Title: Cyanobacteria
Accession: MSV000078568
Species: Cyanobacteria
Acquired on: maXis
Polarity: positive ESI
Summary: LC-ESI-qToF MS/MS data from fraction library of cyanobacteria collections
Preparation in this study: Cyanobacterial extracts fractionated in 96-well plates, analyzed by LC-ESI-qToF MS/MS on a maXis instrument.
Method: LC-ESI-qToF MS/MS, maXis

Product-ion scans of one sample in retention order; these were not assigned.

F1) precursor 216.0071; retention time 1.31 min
Ion m/z	Abundance
97.9940	63
99.9904	63
106.9994	178
107.9936	165
108.9946	63
116.0029	315
117.0053	75
120.9903	71
137.0012	666
137.9975	209
140.0329	70
146.0061	999
147.0013	129
156.0338	65
161.0998	72
176.0054	230
177.0042	71
185.0687	59
193.0929	66
196.0459	79
198.9119	78
214.2638	61

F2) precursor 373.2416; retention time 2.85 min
Ion m/z	Abundance
111.0434	244
129.0493	409
136.0719	290
137.0815	333
141.0693	214
147.0813	260
149.0948	181
157.0986	184
177.0887	260
199.0277	203
203.1130	203
219.0528	184
273.1842	206
292.1084	628
293.1163	585
330.1411	227
343.1944	211
344.1953	168
355.1816	254
357.2065	439
371.1060	227
371.1840	999

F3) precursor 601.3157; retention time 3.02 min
Ion m/z	Abundance
129.0485	534
171.0827	416
171.1179	503
192.0991	466
213.0764	490
275.0930	534
305.1779	478
313.1769	999
329.1744	478
349.1935	521
351.2108	472
357.2079	602
385.1389	943
387.1485	552
399.1663	416
411.1570	806
416.1911	441
432.3088	428
504.2744	571
599.2104	571
599.2579	552
599.3408	670

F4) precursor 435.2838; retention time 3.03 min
Ion m/z	Abundance
109.0616	333
119.0841	345
121.1001	277
122.0334	277
147.0759	329
149.0588	345
173.1318	273
175.1105	281
179.0645	281
237.0421	253
259.1148	285
277.1358	265
293.1199	297
303.1596	341
305.1305	249
387.1709	253
389.1925	369
399.2060	349
417.2239	333
432.1599	257
432.2007	546
433.2162	999

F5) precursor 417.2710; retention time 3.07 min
Ion m/z	Abundance
105.0729	250
109.0645	233
127.1143	258
149.0621	292
153.0596	263
163.1126	250
182.1315	254
189.1268	267
194.1131	254
223.1348	267
303.1270	271
305.1953	318
315.1951	352
343.1836	419
359.1897	360
369.1839	237
398.3202	263
399.1951	381
401.2387	288
401.2761	254
414.1757	292
415.2079	999

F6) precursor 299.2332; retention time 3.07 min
Ion m/z	Abundance
119.0850	486
131.0843	659
155.0830	492
157.1008	521
161.0574	576
169.1005	964
182.1045	777
187.1095	507
193.0970	541
199.1540	784
211.1458	638
213.0843	583
213.1657	694
221.1139	999
222.1239	548
223.1273	562
243.1348	534
255.0328	472
263.1642	936
264.1936	631
281.1897	756
283.1998	514

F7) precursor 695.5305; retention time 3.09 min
Ion m/z	Abundance
121.0639	25
340.1940	33
347.1851	37
349.2010	31
351.2167	33
352.2185	25
355.1931	38
357.2029	999
358.2069	525
359.2130	84
360.2166	54
361.1640	24
361.2325	50
363.1757	33
365.1589	27
365.1931	78
366.1988	36
371.1836	47
372.1873	31
417.2139	26
693.3107	28
693.3563	28

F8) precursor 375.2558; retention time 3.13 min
Ion m/z	Abundance
109.0655	91
149.0952	113
159.0786	113
163.0795	153
171.1155	100
175.0696	130
175.1508	132
194.1063	95
207.1029	132
225.1259	135
229.1200	89
246.1183	118
275.1155	107
278.1601	89
295.0716	148
295.1844	136
297.1675	109
324.1931	94
341.1740	115
357.2023	192
359.2233	116
373.1971	999

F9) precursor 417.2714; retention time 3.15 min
Ion m/z	Abundance
151.8334	163
163.1174	183
165.0238	169
179.1069	192
191.1222	177
213.1316	166
219.1357	172
234.0949	235
267.2127	238
291.1708	172
299.1422	218
301.1450	166
322.1646	175
339.1881	318
340.1291	172
341.1920	235
345.1712	166
349.1565	180
357.1682	183
379.1508	180
415.1703	198
415.2095	999

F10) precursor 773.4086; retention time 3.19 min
Ion m/z	Abundance
125.0942	238
129.0431	238
151.0719	262
163.0739	241
193.0857	281
341.1140	311
351.2162	262
353.2235	314
357.2022	256
365.1692	260
385.1456	727
386.1486	272
389.1953	353
393.2241	241
401.2435	253
411.1659	649
415.2072	329
437.2443	356
439.2327	250
557.2151	999
583.2264	444
771.4037	332

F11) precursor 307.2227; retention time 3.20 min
Ion m/z	Abundance
105.0336	143
135.1217	129
147.0757	204
147.1176	134
149.1055	141
151.1086	143
163.1163	138
165.0869	197
171.1159	171
195.1010	157
201.0938	174
219.1357	213
235.1653	213
247.1280	134
254.9994	141
271.1649	141
281.1979	136
287.1631	148
289.1784	469
290.1827	174
305.1365	568
305.1723	999

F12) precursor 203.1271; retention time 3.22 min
Ion m/z	Abundance
91.0525	474
111.1165	415
121.0374	423
126.0508	525
137.0272	491
142.0806	415
143.0641	440
147.1192	491
148.0668	508
153.0397	440
155.0548	457
159.1196	449
160.0874	643
162.9720	999
173.0741	872
174.0807	457
177.0916	415
184.0671	466
185.1322	652
193.1246	415
201.0403	711
201.1277	669

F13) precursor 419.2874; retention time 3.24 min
Ion m/z	Abundance
94.0944	112
123.0806	188
161.1313	169
165.1297	123
179.0750	129
187.1111	106
195.1019	120
205.0881	118
237.1185	110
239.1265	112
263.0999	175
281.1101	167
285.1556	167
299.1217	125
338.1433	108
339.1820	112
359.2130	140
372.2080	122
399.1932	150
416.2219	123
417.1460	142
417.2204	999

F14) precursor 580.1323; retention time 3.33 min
Ion m/z	Abundance
129.0475	999
130.0502	71
131.0415	69
147.1148	60
217.1029	67
250.0966	78
296.0383	83
305.1715	60
324.0325	250
326.0298	139
327.0329	124
328.0302	118
354.0218	70
404.0231	70
482.0605	72
560.0593	151
561.0641	75
562.0582	185
562.2374	65
577.2751	88
578.0703	407
578.2344	251

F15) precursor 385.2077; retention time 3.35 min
Ion m/z	Abundance
111.0413	557
135.0826	412
136.9762	450
142.0216	420
155.0871	404
164.1487	420
181.1020	450
205.1038	389
221.1268	397
231.0990	381
237.1099	389
257.1141	534
279.2069	450
281.1886	557
302.1668	488
305.1671	663
307.1454	541
307.1861	541
340.1484	404
347.1824	427
366.3017	412
383.1498	999

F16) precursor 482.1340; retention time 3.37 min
Ion m/z	Abundance
101.0591	81
126.9955	81
129.0466	999
130.0466	141
144.9389	130
145.1016	97
146.9352	200
147.0461	100
149.0599	106
172.9343	114
174.9292	170
178.1021	79
183.0215	104
233.1313	79
238.9762	91
326.0454	260
328.0424	142
354.0414	168
355.0443	92
356.0350	335
376.1961	86
480.3253	77

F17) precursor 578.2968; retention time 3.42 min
Ion m/z	Abundance
115.0266	133
129.0479	999
130.0543	201
147.0786	201
228.0809	137
230.0323	267
231.0188	151
232.0513	139
252.9612	174
265.0799	162
313.1161	131
356.2085	137
391.1931	131
420.0407	164
422.0112	139
444.1385	139
480.0628	153
528.1907	203
529.7566	141
560.0568	278
560.2253	332
561.2277	218

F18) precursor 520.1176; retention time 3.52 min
Ion m/z	Abundance
129.0483	999
131.0434	801
211.0594	404
237.0816	479
252.1203	431
264.1684	404
276.0770	787
278.0813	411
351.1871	684
369.2632	479
412.1241	479
442.2162	452
443.2336	664
484.0953	773
484.1211	465
486.1136	999
500.0786	390
517.3404	589
518.0401	965
518.0705	527
518.2690	486
518.3071	575

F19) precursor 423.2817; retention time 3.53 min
Ion m/z	Abundance
159.1162	344
163.0395	446
199.1468	419
206.1054	274
210.1499	285
221.0503	295
232.0666	274
243.1843	279
255.0511	274
256.1391	295
258.1236	333
279.1313	269
286.1721	269
287.0547	269
304.1715	285
367.1826	269
370.7405	274
381.2862	269
383.2260	333
405.2677	269
421.2143	698
421.2535	999

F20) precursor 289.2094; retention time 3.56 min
Ion m/z	Abundance
119.0907	155
127.1099	143
132.0838	143
135.0802	252
138.0728	179
141.0085	158
156.8865	143
159.0421	152
160.1305	158
173.1005	176
185.0459	200
201.1055	155
207.0228	149
209.1182	209
217.0177	155
225.1531	146
227.1519	182
229.1023	234
250.0885	173
271.1665	999
273.1878	468
275.2017	185

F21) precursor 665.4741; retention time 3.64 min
Ion m/z	Abundance
239.0961	122
275.1151	117
275.2011	121
287.1307	152
305.1429	235
333.2003	473
334.1711	131
334.2049	251
337.1693	108
353.1711	138
353.2346	134
354.2247	129
355.1851	999
356.1852	206
357.2032	556
358.2067	233
359.2189	128
381.2626	242
401.2355	212
403.2467	146
663.3469	114
663.4092	365

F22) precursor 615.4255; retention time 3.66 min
Ion m/z	Abundance
211.0628	155
237.0765	152
240.0971	154
249.0768	311
251.0941	463
255.0879	263
267.0897	353
269.1046	453
285.0969	313
289.1762	295
305.1734	199
311.1559	158
331.1507	279
333.2027	999
334.2075	183
349.1691	596
353.1675	181
367.1779	805
486.1206	185
597.3423	519
598.3444	199
613.3401	219

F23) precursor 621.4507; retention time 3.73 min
Ion m/z	Abundance
147.1147	240
161.1317	380
195.1043	240
196.1376	253
207.1405	493
213.1501	289
235.1622	334
275.1227	375
275.2019	325
277.2136	280
335.1432	249
336.2201	325
355.1828	999
357.2024	638
398.6701	253
427.2277	316
445.3174	253
463.2610	280
569.7826	276
618.3748	276
619.3514	316
619.3809	475

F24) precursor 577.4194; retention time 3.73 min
Ion m/z	Abundance
121.1000	267
129.0481	999
136.0765	318
147.1156	425
151.0748	271
186.1058	313
189.1802	292
209.0636	359
269.1522	328
311.1569	420
329.2394	271
333.1986	338
337.1569	292
379.6621	282
384.1999	333
386.6844	277
424.1734	313
554.6436	302
558.0425	354
559.0383	374
560.2184	369
575.3088	569

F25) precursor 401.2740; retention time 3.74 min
Ion m/z	Abundance
128.0651	274
129.0451	279
135.0826	274
149.0274	279
151.0748	296
156.1622	296
158.1001	269
167.0843	269
194.1300	279
234.1199	296
247.1311	263
254.1334	279
258.1361	322
271.2159	296
335.2052	296
351.2126	312
352.2182	290
355.1890	387
367.1209	269
385.2356	451
392.2050	269
399.2167	999

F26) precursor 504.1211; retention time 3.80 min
Ion m/z	Abundance
139.1110	186
144.9149	186
167.0293	252
180.1021	203
183.1127	287
207.1178	189
239.1857	193
254.0950	266
256.0944	203
285.0948	189
287.1558	196
329.1458	196
353.2595	193
364.7082	217
366.6677	203
369.2314	193
427.1844	284
466.0650	189
468.0864	999
470.0804	305
484.3463	189
501.3189	263

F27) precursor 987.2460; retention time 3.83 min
Ion m/z	Abundance
233.1105	58
251.0978	53
335.2177	59
432.1135	91
434.0991	48
437.1930	49
456.1077	48
468.0880	389
469.0917	70
470.0844	271
471.0883	80
472.0842	112
504.0628	999
505.0652	262
506.0633	945
506.1280	77
507.0648	168
508.0566	465
509.0616	101
552.0961	59
554.0764	62
982.4313	54

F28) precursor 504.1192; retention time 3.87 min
Ion m/z	Abundance
129.0456	287
135.1176	260
137.0604	430
145.1044	255
161.0917	412
195.1387	685
241.1936	287
251.0964	309
269.1023	278
277.2108	587
285.1032	354
295.2232	291
321.1386	282
338.1595	264
351.1895	264
370.1914	260
425.3473	269
429.1989	533
432.3089	345
468.0840	999
469.0920	305
470.0877	372

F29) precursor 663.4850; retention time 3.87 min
Ion m/z	Abundance
213.0716	161
237.0766	346
249.0813	177
251.0945	627
252.0942	220
255.0874	294
267.0893	598
269.1059	999
273.1002	272
285.1010	448
287.1167	253
333.1787	507
335.2174	475
347.1795	173
348.1869	266
349.1969	331
351.1821	859
352.1891	450
357.2043	572
369.1943	929
371.2071	220
661.3901	473

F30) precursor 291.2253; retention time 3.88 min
Ion m/z	Abundance
107.0883	354
122.0668	271
132.0568	239
133.1013	580
135.1161	396
149.0667	285
149.1298	387
151.1105	244
163.0751	373
175.1200	317
193.1172	244
193.1918	249
213.1664	442
217.0652	304
223.1395	285
271.1659	267
273.1829	824
273.2213	354
275.1573	405
275.1978	819
277.2101	497
289.1783	999

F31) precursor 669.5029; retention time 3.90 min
Ion m/z	Abundance
113.1101	15
129.0486	31
237.0892	16
255.0964	21
257.1125	27
275.1283	18
333.2040	17
335.2184	407
336.2240	105
355.1818	17
355.7926	14
356.1645	13
356.1954	20
357.2026	999
358.2055	273
359.2154	77
360.2142	14
362.1941	13
373.1763	13
375.2164	18
405.2604	16
666.3658	13

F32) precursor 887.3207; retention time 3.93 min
Ion m/z	Abundance
194.1060	54
255.0871	53
366.1703	54
369.1918	68
405.2622	272
406.2660	63
418.1331	109
419.1384	72
429.2702	55
437.1891	77
437.2512	122
454.1089	999
455.1094	310
456.1086	639
457.1088	164
458.1037	175
468.0891	66
474.0485	52
476.0532	68
504.0690	54
505.0659	106
506.0661	144

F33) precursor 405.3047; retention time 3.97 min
Ion m/z	Abundance
123.1181	254
129.0495	264
137.0585	254
175.0073	289
186.1367	269
191.9554	259
205.1183	385
212.1197	259
255.1063	259
274.2042	294
291.1946	324
300.1676	299
301.1336	264
313.1248	289
327.7735	269
329.2810	274
366.9552	264
369.2370	299
387.2345	279
388.8650	259
402.2599	405
403.2468	999

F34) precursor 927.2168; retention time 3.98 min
Ion m/z	Abundance
247.1357	26
328.1078	81
329.1167	29
364.0874	78
438.0769	319
439.0822	67
440.0737	91
441.0861	37
442.0702	39
473.2885	33
474.0550	999
474.1455	32
475.0590	227
475.9732	28
476.0513	942
477.0540	194
478.0485	361
479.0478	60
480.0442	73
484.0946	27
546.3051	37
663.3525	27

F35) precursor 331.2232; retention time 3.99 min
Ion m/z	Abundance
109.0984	360
115.0592	294
119.0863	441
127.0074	309
128.0680	319
131.0856	416
142.0754	355
149.1315	406
159.1179	411
167.0428	289
195.1396	385
235.1329	284
265.1955	401
268.0904	345
269.1053	568
273.1024	446
273.1887	370
277.2137	999
283.2022	578
285.0999	639
295.2234	471
329.2464	710

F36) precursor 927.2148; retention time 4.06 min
Ion m/z	Abundance
163.1135	27
271.0794	26
328.1058	45
342.1254	33
405.2479	38
407.2762	25
429.2542	26
438.0782	371
439.0815	85
440.0744	277
441.0791	77
442.0721	90
444.0648	28
473.9832	36
474.0541	981
475.0558	202
476.0504	999
477.0529	206
478.0472	395
479.0484	69
480.0433	52
925.4660	30

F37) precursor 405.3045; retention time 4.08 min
Ion m/z	Abundance
107.0814	246
135.1133	172
167.0916	178
205.0733	157
216.2456	160
218.8134	157
221.1270	166
231.1317	157
239.0758	154
251.1995	157
253.0730	154
267.1593	154
293.2115	172
322.1156	172
323.1642	209
339.2551	154
367.2224	178
369.1956	271
393.2754	175
402.2708	157
403.2421	999
403.7733	166

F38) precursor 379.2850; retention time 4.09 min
Ion m/z	Abundance
119.0858	725
123.1164	690
134.1114	469
145.0999	716
147.0792	805
161.1316	707
201.0444	477
205.1218	469
209.1320	628
211.1481	813
212.1571	477
223.1440	495
235.0626	469
252.1871	681
263.1838	495
269.1501	619
270.1971	610
271.2047	902
299.2123	575
343.2284	531
363.3035	999
377.2255	964

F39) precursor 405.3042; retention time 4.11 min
Ion m/z	Abundance
115.0334	323
131.0847	481
146.1274	354
147.1177	373
149.0401	310
185.0440	329
189.0851	411
218.1191	310
221.0647	348
239.0879	316
240.1567	329
243.0887	582
269.0731	392
290.1957	341
291.1877	354
315.2226	316
326.6895	316
329.1785	500
369.6810	316
383.1490	310
403.1855	569
403.2436	999

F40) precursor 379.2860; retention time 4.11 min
Ion m/z	Abundance
112.9875	320
119.0854	569
135.0801	465
153.0430	331
161.0944	331
171.1130	517
185.1375	331
191.0547	372
211.1470	320
213.1609	517
252.1914	436
253.1936	453
269.1902	482
270.1980	407
271.2061	709
279.2140	378
321.2567	325
329.1432	325
351.1507	343
359.2197	790
363.3004	999
377.2288	569

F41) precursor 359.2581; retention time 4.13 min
Ion m/z	Abundance
107.0876	31
109.0994	37
111.0942	31
151.0950	32
151.1145	38
178.0950	34
187.1286	31
193.1221	45
205.0828	37
212.9984	34
241.2064	33
251.1062	31
275.2030	32
279.1916	34
291.0982	33
293.2078	64
315.1957	45
316.0748	32
339.2512	37
350.6552	39
357.2035	999
357.6784	32

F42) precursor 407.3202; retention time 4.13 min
Ion m/z	Abundance
113.0023	76
121.1017	67
172.0871	79
187.1694	64
215.0388	92
218.1545	68
247.1228	63
249.2072	67
273.0847	73
291.1967	63
293.1523	64
303.2293	105
331.1028	63
331.1534	113
331.1864	328
332.1866	160
333.2060	67
351.1501	68
352.1957	67
361.2787	64
361.6873	71
405.2598	999

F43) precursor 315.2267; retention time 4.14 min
Ion m/z	Abundance
58.0641	556
93.0710	515
133.1044	535
134.0952	958
145.1014	515
147.0791	556
161.0945	556
173.0970	556
177.0927	607
177.1326	556
190.0441	546
195.1366	999
214.1615	597
233.0444	587
242.1188	535
249.1664	546
254.1662	515
275.2010	844
295.2399	566
297.1875	823
299.1909	679
313.1737	556

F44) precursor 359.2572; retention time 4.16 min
Ion m/z	Abundance
117.0720	39
118.8483	36
120.8786	33
134.0331	37
175.1494	39
177.1378	35
193.0485	33
193.1226	34
211.1336	47
229.1547	33
240.1169	37
247.0792	33
280.1267	34
309.1832	34
315.1903	42
321.1501	35
327.8454	35
339.2478	33
341.2025	60
344.2253	39
356.6797	46
357.2036	999

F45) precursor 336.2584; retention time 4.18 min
Ion m/z	Abundance
110.9306	358
125.0973	392
140.9146	372
160.1186	413
177.0926	351
185.1333	420
192.7692	441
203.1403	558
215.1059	372
217.1611	351
218.1133	455
233.0109	413
255.2044	372
261.1476	365
275.2029	358
277.1789	585
289.2137	413
301.2112	999
309.2443	372
319.2272	675
321.7277	372
334.2046	551

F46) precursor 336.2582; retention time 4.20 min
Ion m/z	Abundance
87.0073	532
105.0668	532
117.0738	663
119.0846	814
129.0725	999
150.0960	565
151.1461	554
167.0359	543
181.1239	565
181.9603	586
183.1163	630
193.1606	554
209.1505	565
219.1457	641
245.1527	586
256.2127	597
290.2225	641
297.1614	641
299.1989	586
317.2124	782
319.2303	890
323.1635	554

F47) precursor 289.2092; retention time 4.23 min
Ion m/z	Abundance
111.1149	296
131.0936	387
142.0765	348
145.1020	464
147.0813	367
147.1247	296
159.1203	303
163.1158	303
169.1189	322
181.1266	348
190.0300	284
209.1203	322
231.1827	322
239.0969	341
250.1153	329
269.1909	284
273.1824	999
273.2168	541
280.7424	380
287.1232	309
287.1631	741
287.1964	329

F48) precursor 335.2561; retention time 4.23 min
Ion m/z	Abundance
105.0696	303
125.0553	345
130.0750	327
131.0832	315
147.1151	581
149.1007	369
161.1321	448
167.0810	339
177.0994	363
178.0602	296
181.1185	333
206.0571	309
209.1131	327
219.1338	406
225.0553	315
227.1466	321
241.1627	333
274.7472	315
301.2134	975
302.2144	436
319.2216	436
333.2071	999

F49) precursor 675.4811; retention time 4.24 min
Ion m/z	Abundance
194.0556	56
229.0759	55
275.0045	54
277.1589	57
283.1512	64
331.1420	66
335.2215	73
337.2375	90
343.1281	69
347.2166	60
349.1965	999
350.2015	176
351.2119	62
359.2212	56
361.2251	58
371.1792	65
380.1711	64
407.2792	67
443.1839	67
481.7669	55
664.4113	62
673.3677	150

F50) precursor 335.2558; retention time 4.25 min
Ion m/z	Abundance
91.0510	175
99.0473	151
117.0680	156
121.1021	146
131.0481	191
133.0992	158
135.0799	168
145.1008	234
147.0848	128
149.0947	165
183.1151	187
185.0916	191
215.1260	151
219.1371	347
255.2133	205
277.1733	172
298.1844	135
301.2199	555
318.2180	130
319.2303	454
320.2230	151
333.2032	999

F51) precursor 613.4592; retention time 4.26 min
Ion m/z	Abundance
147.0789	114
188.1122	108
231.1404	110
232.1730	112
257.1339	114
270.1465	276
275.2025	103
283.2144	112
288.1549	118
289.1770	121
299.1738	131
324.2231	114
349.1973	999
350.2009	224
379.1709	101
428.2617	110
448.2036	114
451.2501	105
483.2705	121
510.5452	108
534.2645	127
588.3754	110

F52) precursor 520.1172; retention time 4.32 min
Ion m/z	Abundance
214.1459	214
223.0880	196
227.0601	200
235.2903	211
250.0961	229
251.1037	327
257.0917	214
277.2222	211
288.0969	222
301.1491	214
317.1637	207
328.0459	425
330.0413	196
421.2361	207
448.1085	643
449.1111	371
472.9538	236
482.0857	214
484.0811	999
486.0818	766
518.0426	436
518.0762	469

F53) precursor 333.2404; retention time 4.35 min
Ion m/z	Abundance
109.0978	56
117.0735	31
141.0676	48
149.1425	34
150.1005	30
156.1100	29
175.1090	29
195.1404	30
206.1595	32
213.1253	48
273.1969	30
284.0988	34
285.9497	30
289.1787	42
301.2102	42
303.2661	33
305.2652	30
314.7130	33
317.2115	41
331.0821	33
331.1869	999
331.2624	79

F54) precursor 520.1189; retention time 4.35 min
Ion m/z	Abundance
219.0744	229
232.0724	296
251.1227	332
281.1219	246
297.1332	246
305.1436	229
328.0436	385
330.0446	246
341.6693	251
361.6592	229
383.2451	233
430.2063	237
448.1025	340
449.1022	327
482.0913	502
484.0854	999
485.0786	444
486.0808	260
506.2326	296
508.0070	260
515.0225	246
518.0696	376

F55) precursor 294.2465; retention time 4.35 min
Ion m/z	Abundance
107.0459	275
113.0632	269
121.0662	286
122.0665	275
137.0592	864
160.1311	999
170.1084	269
171.1022	421
177.1272	543
201.1282	298
218.1507	275
221.1644	280
239.0686	275
249.9386	269
274.1796	269
275.1950	619
276.1963	356
277.0898	321
277.1803	561
278.2043	315
282.2005	269
292.2007	292

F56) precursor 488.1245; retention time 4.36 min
Ion m/z	Abundance
164.1030	341
189.0999	271
195.0404	257
208.1211	299
249.1810	247
253.2365	252
323.1413	257
337.1314	271
389.1729	266
402.6688	327
416.1243	280
431.1974	257
442.2451	317
450.8179	252
451.2828	373
452.0935	999
453.0920	472
454.0930	859
455.0893	327
456.0887	476
471.4192	252
485.3192	392

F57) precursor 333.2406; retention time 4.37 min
Ion m/z	Abundance
107.0810	51
119.0865	52
122.1049	58
125.0590	54
126.0377	54
133.1081	54
149.1174	53
154.0756	55
162.2069	52
185.1462	55
201.1198	62
218.8654	51
221.0491	59
229.1898	53
258.1010	51
269.1098	51
289.1923	55
303.2683	113
311.2108	51
322.2299	75
331.1870	999
331.2606	172

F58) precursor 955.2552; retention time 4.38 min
Ion m/z	Abundance
187.0843	18
319.1137	17
378.1039	29
380.0963	23
416.1161	27
418.1169	17
452.0931	839
453.0988	116
454.0905	539
455.0913	138
456.0847	113
457.0927	20
488.0701	999
488.9605	17
489.0720	274
490.0674	951
491.0713	243
492.0663	435
493.0654	59
494.0556	44
523.2957	20
529.1157	16

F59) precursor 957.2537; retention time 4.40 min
Ion m/z	Abundance
149.1004	13
342.1208	45
343.1251	24
378.0975	28
380.1000	16
416.1165	36
418.1164	11
452.0946	720
453.0963	201
454.0924	508
455.0930	105
456.0874	119
457.0871	22
458.0791	18
488.0703	717
489.0738	207
489.3289	13
490.0681	999
491.0689	220
492.0648	393
493.0688	77
494.0595	50

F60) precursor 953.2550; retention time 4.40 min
Ion m/z	Abundance
342.1221	47
343.1216	22
378.1015	39
380.0989	28
396.1976	12
416.1134	22
418.1163	21
438.2750	11
452.0938	750
453.0951	172
454.0915	385
455.0916	61
456.0874	53
488.0711	999
488.2485	11
489.0734	219
490.0674	902
491.0682	151
492.0645	223
493.0645	35
494.0619	12
509.3445	11
